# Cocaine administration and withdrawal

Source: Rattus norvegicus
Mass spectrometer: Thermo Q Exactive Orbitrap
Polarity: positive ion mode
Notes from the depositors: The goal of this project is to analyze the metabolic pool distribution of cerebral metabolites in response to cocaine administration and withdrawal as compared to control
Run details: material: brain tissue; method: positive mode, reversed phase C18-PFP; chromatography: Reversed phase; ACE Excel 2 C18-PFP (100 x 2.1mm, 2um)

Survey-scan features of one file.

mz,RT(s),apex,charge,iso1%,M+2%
209.8,29,3.3e4,-,-,-
154.6,31,1.2e5,-,-,-
308.2,32,7.7e4,-,-,-
497.3,32,2.9e4,-,-,-
531.5,32,2.9e4,-,-,-
332.2,32,2.9e4,-,-,-
318.6,32,2.8e4,-,-,-
120.2,33,1.3e5,-,-,-
305.6,33,4.1e4,-,-,-
513.8,33,4.0e4,-,-,-
417.2,33,3.8e4,-,-,-
560.6,33,3.5e4,-,-,-
431.1,33,2.9e4,-,-,-
192.9,33,9.2e4,-,-,-
247.9,33,6.4e4,-,-,-
400.6,33,6.3e4,-,-,-
184.2,33,5.9e4,-,-,-
416.1,33,5.3e4,-,-,-
401.7,33,5.1e4,-,-,-
260.8,33,5.0e4,-,-,-
161.1,33,4.9e4,-,-,-
486.4,33,3.8e4,-,-,-
437.7,33,3.6e4,-,-,-
438.8,33,3.6e4,-,-,-
529.4,33,3.1e4,-,-,-
212.5,33,3.0e4,-,-,-
459.4,33,3.0e4,-,-,-
586.4,33,2.9e4,-,-,-
424.3,33,2.7e4,-,-,-
602.0,33,2.7e4,-,-,-
573.0,33,2.7e4,-,-,-
149.1,34,1.2e5,-,-,-
265.2,34,6.7e4,1,24,-
262.8,34,5.1e4,-,-,-
251.0,34,4.9e4,-,-,-
306.5,34,4.1e4,-,-,-
250.0,34,3.8e4,-,-,-
416.8,34,3.4e4,-,-,-
286.6,34,3.3e4,-,-,-
542.0,34,3.1e4,-,-,-
581.0,34,2.9e4,-,-,-
263.9,34,2.7e4,-,-,-
248.8,34,9.1e4,-,-,-
194.9,34,8.6e4,-,-,-
402.5,34,5.7e4,-,-,-
487.9,34,4.4e4,-,-,-
251.2,34,4.0e4,-,-,-
261.9,34,3.3e4,-,-,-
615.1,34,3.1e4,-,-,-
584.7,34,3.0e4,-,-,-
208.9,34,2.8e4,-,-,-
651.8,34,2.8e4,-,-,-
230.8,34,3.4e4,-,-,-
568.1,34,2.7e4,-,-,-
300.9,35,3.0e4,-,-,-
543.0,35,3.0e4,-,-,-
215.1,35,6.9e4,-,-,-
321.0,35,3.2e4,-,-,-
298.3,36,3.6e4,-,-,-
472.8,36,3.0e4,-,-,-
372.8,36,3.0e4,-,-,-
558.5,36,2.8e4,-,-,-
555.0,36,2.9e4,-,-,-
85.1,37,8.2e4,-,-,-
875.6,37,4.4e4,-,-,-
639.8,37,4.3e4,-,-,-
426.3,37,4.2e4,-,-,-
97.1,37,4.1e4,-,-,-
81.2,37,3.6e4,-,-,-
881.3,37,3.4e4,-,-,-
823.6,37,3.4e4,-,-,-
827.2,37,3.1e4,-,-,-
820.9,37,3.1e4,-,-,-
499.0,37,3.0e4,-,-,-
564.1,37,2.8e4,-,-,-
630.6,37,1.2e5,-,-,-
171.1,37,9.4e4,-,-,-
310.9,37,9.0e4,-,-,-
109.0,37,8.6e4,-,-,-
698.6,37,7.0e4,-,-,-
782.6,37,6.0e4,-,-,-
530.8,37,5.7e4,-,-,-
496.7,37,5.0e4,-,-,-
80.3,37,4.9e4,-,-,-
951.7,37,4.4e4,-,-,-
412.8,37,3.7e4,-,-,-
612.7,37,3.5e4,-,-,-
924.5,37,3.2e4,-,-,-
691.0,37,3.2e4,-,-,-
694.6,37,3.0e4,-,-,-
226.2,37,2.9e4,-,-,-
646.7,37,1.2e5,1,35,-
478.8,37,1.1e5,-,-,-
562.7,37,1.1e5,-,-,-
662.6,37,9.5e4,1,37,-
462.8,37,8.3e4,1,42,29
159.1,37,7.9e4,-,-,-
714.5,37,7.5e4,-,-,-
394.8,37,7.5e4,-,-,-
798.5,37,7.5e4,-,-,-
580.7,37,7.2e4,-,-,-
614.7,37,6.9e4,-,-,-
571.7,37,6.0e4,-,-,-
610.6,37,5.9e4,-,-,-
730.8,37,5.5e4,-,-,-
596.7,37,5.3e4,-,-,-
732.4,37,5.2e4,-,-,-
846.6,37,4.9e4,-,-,-
367.9,37,4.9e4,-,-,-
814.7,37,4.6e4,-,-,-
528.7,37,4.5e4,-,-,-
678.6,37,4.2e4,-,-,-
480.8,37,4.0e4,-,-,-
458.9,37,3.9e4,-,-,-
983.4,37,3.9e4,-,-,-
771.8,37,3.6e4,-,-,-
931.2,37,3.6e4,-,-,-
445.0,37,3.5e4,-,-,-
636.0,37,3.4e4,-,-,-
948.2,37,3.4e4,-,-,-
360.9,37,3.4e4,-,-,-
916.6,37,3.4e4,-,-,-
685.6,37,3.1e4,-,-,-
587.8,38,1.2e5,1,39,-
594.8,38,8.8e4,-,-,-
526.7,38,8.2e4,1,40,-
546.7,38,8.1e4,-,-,-
746.4,38,7.0e4,1,72,-
442.8,38,6.5e4,-,-,-
648.6,38,6.3e4,-,-,-
603.7,38,6.1e4,-,-,-
755.5,38,5.6e4,1,60,-
814.0,38,5.3e4,-,-,-
519.8,38,5.3e4,-,-,-
284.1,38,5.2e4,-,-,-
680.7,38,5.1e4,1,59,-
749.8,38,5.1e4,-,-,-
866.6,38,5.0e4,-,-,-
535.7,38,4.8e4,-,-,-
344.9,38,4.8e4,-,-,-
748.7,38,4.7e4,-,-,-
503.9,38,4.7e4,-,-,-
655.7,38,4.6e4,-,-,-
950.2,38,4.5e4,-,-,-
467.9,38,4.3e4,-,-,-
531.9,38,4.2e4,-,-,-
954.1,38,4.1e4,-,-,-
620.7,38,3.9e4,-,-,-
597.5,38,3.7e4,-,-,-
706.5,38,3.6e4,-,-,-
740.9,38,3.3e4,-,-,-
634.7,38,3.3e4,-,-,-
743.7,38,2.9e4,-,-,-
536.9,38,2.8e4,-,-,-
280.9,38,1.2e5,-,-,-
232.2,38,8.4e4,-,-,-
632.7,38,7.4e4,-,-,-
944.3,38,7.3e4,-,-,-
919.6,38,7.3e4,-,-,-
972.9,38,7.2e4,-,-,-
604.9,38,7.2e4,1,53,-
886.0,38,6.8e4,1,87,-
894.5,38,6.6e4,1,89,-
955.8,38,6.5e4,-,-,-
899.0,38,6.4e4,-,-,-
715.6,38,6.4e4,-,-,-
682.6,38,6.1e4,-,-,-
990.2,38,6.0e4,-,-,-
666.7,38,5.8e4,-,-,-
435.9,38,5.7e4,-,-,-
503.7,38,5.7e4,-,-,-
953.5,38,5.7e4,-,-,-
689.7,38,5.7e4,-,-,-
719.9,38,5.6e4,-,-,-
595.8,38,5.5e4,-,-,-
598.7,38,5.4e4,-,-,-
971.1,38,5.4e4,-,-,-
980.4,38,5.3e4,-,-,-
977.1,38,5.3e4,-,-,-
646.0,38,5.3e4,-,-,-
649.7,38,5.3e4,-,-,-
929.4,38,5.3e4,1,82,-
364.7,38,5.2e4,-,-,-
702.8,38,5.2e4,-,-,-
832.4,38,5.1e4,-,-,-
428.8,38,5.1e4,-,-,-
853.8,38,5.0e4,-,-,-
776.7,38,5.0e4,-,-,-
839.7,38,5.0e4,-,-,-
852.6,38,4.9e4,-,-,-
539.0,38,4.9e4,-,-,-
514.4,38,4.8e4,-,-,-
670.4,38,4.8e4,-,-,-
936.6,38,4.8e4,1,85,-
196.2,38,4.7e4,-,-,-
671.7,38,4.7e4,-,-,-
793.0,38,4.7e4,-,-,-
627.6,38,4.6e4,-,-,-
774.6,38,4.6e4,-,-,-
470.1,38,4.5e4,-,-,-
918.1,38,4.4e4,-,-,-
697.7,38,4.4e4,-,-,-
631.9,38,4.4e4,-,-,-
619.6,38,4.3e4,-,-,-
723.9,38,4.3e4,-,-,-
707.9,38,4.3e4,-,-,-
639.1,38,4.2e4,-,-,-
762.6,38,4.2e4,-,-,-
733.3,38,4.2e4,-,-,-
830.4,38,4.2e4,-,-,-
640.9,38,4.2e4,-,-,-
750.7,38,4.1e4,-,-,-
668.3,38,4.1e4,-,-,-
905.4,38,4.0e4,-,-,-
679.8,38,4.0e4,-,-,-
933.6,38,4.0e4,-,-,-
616.8,38,4.0e4,-,-,-
432.2,38,3.9e4,-,-,-
676.4,38,3.9e4,-,-,-
707.0,38,3.9e4,-,-,-
510.1,38,3.9e4,-,-,-
705.6,38,3.9e4,-,-,-
712.0,38,3.8e4,-,-,-
727.5,38,3.8e4,-,-,-
928.5,38,3.6e4,-,-,-
453.0,38,3.5e4,-,-,-
529.9,38,3.5e4,-,-,-
506.8,38,3.3e4,-,-,-
874.0,38,3.1e4,-,-,-
808.0,38,3.1e4,-,-,-
500.1,38,3.0e4,-,-,-
453.9,38,2.9e4,-,-,-
521.9,38,2.8e4,-,-,-
378.8,38,2.7e4,-,-,-
246.3,38,1.1e5,-,-,-
297.0,38,9.0e4,-,-,-
966.7,38,8.5e4,-,-,-
956.4,38,8.4e4,-,-,-
939.6,38,8.1e4,-,-,-
863.9,38,7.5e4,-,-,-
822.0,38,7.4e4,-,-,-
836.4,38,7.3e4,-,-,-
810.9,38,7.1e4,1,67,-
808.6,38,7.0e4,-,-,-
687.7,38,7.0e4,1,58,-
917.6,38,6.8e4,-,-,-
554.7,38,6.8e4,-,-,-
849.7,38,6.8e4,1,65,-
962.3,38,6.6e4,-,-,-
783.3,38,6.6e4,-,-,-
809.8,38,6.5e4,-,-,-
795.2,38,6.4e4,1,60,-
773.1,38,6.4e4,-,-,-
695.4,38,6.4e4,-,-,-
780.7,38,6.4e4,1,77,-
947.1,38,6.3e4,-,-,-
807.4,38,6.3e4,-,-,-
845.3,38,6.3e4,1,85,-
876.9,38,6.2e4,-,-,-
758.2,38,6.1e4,-,-,-
546.0,38,5.9e4,-,-,-
730.0,38,5.8e4,-,-,-
227.2,38,5.8e4,-,-,-
702.3,38,5.8e4,-,-,-
906.9,38,5.8e4,-,-,-
880.6,38,5.8e4,1,75,-
786.7,38,5.7e4,-,-,-
549.8,38,5.7e4,-,-,-
857.2,38,5.7e4,-,-,-
725.7,38,5.6e4,1,68,-
934.5,38,5.6e4,-,-,-
941.8,38,5.6e4,-,-,-
992.8,38,5.5e4,1,57,-
916.4,38,5.5e4,-,-,-
867.9,38,5.4e4,1,76,-
882.6,38,5.4e4,1,83,-
977.6,38,5.3e4,1,92,-
701.2,38,5.3e4,-,-,-
965.5,38,5.2e4,-,-,-
831.1,38,5.2e4,1,70,-
879.7,38,5.2e4,-,-,-
862.7,38,5.0e4,-,-,-
952.6,38,5.0e4,-,-,-
764.2,38,5.0e4,-,-,-
691.6,38,5.0e4,-,-,-
784.7,38,5.0e4,-,-,-
723.1,38,5.0e4,-,-,-
611.6,38,4.9e4,-,-,-
964.4,38,4.9e4,-,-,-
987.8,38,4.9e4,-,-,-
525.5,38,4.9e4,-,-,-
820.5,38,4.9e4,-,-,-
921.4,38,4.9e4,1,93,-
982.2,38,4.9e4,-,-,-
738.1,38,4.9e4,-,-,-
560.6,38,4.8e4,-,-,-
759.5,38,4.8e4,-,-,-
903.8,38,4.8e4,1,81,-
581.5,38,4.8e4,-,-,-
621.6,38,4.8e4,-,-,-
754.0,38,4.8e4,-,-,-
897.3,38,4.7e4,-,-,-
674.6,38,4.7e4,-,-,-
974.2,38,4.7e4,1,78,-
812.5,38,4.6e4,1,62,-
371.2,38,4.6e4,-,-,-
738.7,38,4.6e4,-,-,-
858.5,38,4.6e4,-,-,-
884.8,38,4.5e4,-,-,-
802.9,38,4.5e4,-,-,-
760.5,38,4.4e4,-,-,-
735.2,38,4.4e4,-,-,-
887.6,38,4.4e4,-,-,-
825.8,38,4.4e4,-,-,-
699.6,38,4.4e4,-,-,-
660.6,38,4.4e4,-,-,-
898.1,38,4.3e4,-,-,-
561.9,38,4.3e4,-,-,-
593.9,38,4.3e4,-,-,-
717.3,38,4.3e4,-,-,-
929.8,38,4.3e4,-,-,-
847.7,38,4.2e4,1,82,-
533.9,38,4.2e4,-,-,-
799.8,38,4.2e4,-,-,-
968.8,38,4.2e4,-,-,-
617.6,38,4.1e4,-,-,-
570.8,38,4.1e4,-,-,-
946.2,38,4.1e4,-,-,-
625.7,38,4.1e4,-,-,-
545.0,38,4.0e4,-,-,-
719.0,38,4.0e4,-,-,-
741.4,38,3.9e4,-,-,-
817.9,38,3.8e4,-,-,-
534.8,38,3.8e4,-,-,-
589.7,38,3.7e4,-,-,-
770.3,38,3.7e4,-,-,-
488.9,38,3.6e4,-,-,-
926.0,38,3.6e4,-,-,-
552.7,38,3.6e4,-,-,-
656.6,38,3.6e4,-,-,-
809.1,38,3.6e4,-,-,-
541.2,38,3.6e4,-,-,-
601.8,38,3.5e4,-,-,-
949.3,38,3.5e4,-,-,-
507.2,38,3.4e4,-,-,-
484.7,38,3.4e4,-,-,-
553.5,38,3.4e4,-,-,-
634.1,38,3.3e4,-,-,-
642.2,38,3.2e4,-,-,-
542.2,38,3.1e4,-,-,-
653.4,38,3.1e4,-,-,-
915.6,38,3.1e4,-,-,-
582.6,38,3.0e4,-,-,-
618.4,38,3.0e4,-,-,-
437.9,38,3.0e4,-,-,-
475.9,38,3.0e4,-,-,-
568.3,38,2.9e4,-,-,-
500.9,38,2.8e4,-,-,-
337.3,39,1.1e5,-,-,-
910.0,39,7.7e4,-,-,-
283.1,39,7.3e4,-,-,-
908.1,39,7.1e4,-,-,-
834.6,39,6.7e4,1,69,-
819.0,39,6.6e4,-,-,-
766.0,39,6.5e4,-,-,-
778.9,39,6.3e4,-,-,-
638.8,39,6.2e4,-,-,-
841.2,39,5.6e4,1,82,-
728.0,39,5.6e4,-,-,-
965.1,39,5.4e4,-,-,-
981.7,39,5.3e4,1,80,-
900.8,39,5.3e4,-,-,-
793.4,39,5.2e4,1,73,-
624.0,39,5.2e4,-,-,-
532.7,39,5.1e4,-,-,-
657.5,39,5.1e4,-,-,-
999.7,39,4.8e4,-,-,-
926.8,39,4.7e4,1,65,-
938.9,39,4.6e4,-,-,-
852.0,39,4.4e4,1,71,-
672.7,39,4.4e4,-,-,-
974.6,39,4.3e4,-,-,-
911.7,39,4.3e4,-,-,-
700.3,39,4.2e4,-,-,-
825.3,39,4.1e4,1,61,-
789.3,39,4.1e4,-,-,-
644.7,39,3.8e4,-,-,-
735.8,39,3.7e4,-,-,-
652.7,39,3.5e4,-,-,-
871.4,39,2.8e4,-,-,-
577.2,39,2.8e4,-,-,-
523.8,39,1.3e5,1,22,-
449.7,39,1.3e5,-,-,-
231.0,39,1.1e5,-,-,-
288.0,39,1.1e5,-,-,-
143.2,39,1.0e5,-,-,-
773.8,39,9.0e4,-,-,-
925.4,39,8.1e4,-,-,-
606.8,39,8.0e4,1,52,-
465.8,39,7.7e4,-,-,-
